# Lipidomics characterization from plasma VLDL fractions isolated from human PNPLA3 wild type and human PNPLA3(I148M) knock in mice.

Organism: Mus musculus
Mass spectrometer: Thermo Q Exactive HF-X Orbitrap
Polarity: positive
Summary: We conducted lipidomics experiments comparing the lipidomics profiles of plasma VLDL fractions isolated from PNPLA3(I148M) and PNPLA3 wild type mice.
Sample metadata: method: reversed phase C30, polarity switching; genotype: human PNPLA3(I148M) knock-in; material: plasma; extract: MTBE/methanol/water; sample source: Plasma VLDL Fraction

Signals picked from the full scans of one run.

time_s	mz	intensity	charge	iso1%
49	355.9342	4.2e5	-	-
59	296.0456	2.0e5	-	-
60	313.9962	3.8e5	-	-
60	272.9696	2.1e5	-	-
61	256.1755	6.6e5	-	-
61	226.9515	4.0e5	-	-
61	244.1333	4.0e5	-	-
61	208.1544	3.9e5	-	-
61	201.0734	3.7e5	-	-
61	245.0997	3.3e5	-	-
61	259.1152	2.3e5	-	-
61	241.0835	1.6e5	-	-
62	341.2663	2.8e5	-	-
63	443.3345	7.6e5	1	23
63	305.1570	6.9e5	-	-
63	228.0076	6.9e5	-	-
63	415.3032	6.1e5	-	-
63	317.9358	6.1e5	-	-
63	261.0659	5.9e5	-	-
63	224.0118	5.3e5	-	-
63	487.3608	5.2e5	-	-
63	355.2818	5.0e5	1	21
63	399.3083	4.9e5	-	-
63	300.2017	4.9e5	-	-
63	457.2773	4.6e5	1	22
63	283.1752	4.3e5	-	-
63	429.3190	4.3e5	-	-
63	223.9885	4.0e5	-	-
63	256.0868	3.9e5	-	-
63	344.2279	3.6e5	-	-
63	531.3873	3.5e5	-	-
63	388.2542	3.4e5	-	-
63	575.4135	3.3e5	-	-
63	205.1449	3.3e5	-	-
63	385.2926	3.2e5	-	-
63	243.0195	3.0e5	-	-
63	201.0083	3.0e5	-	-
63	295.9566	2.8e5	-	-
63	457.3501	2.8e5	-	-
63	251.1502	2.8e5	-	-
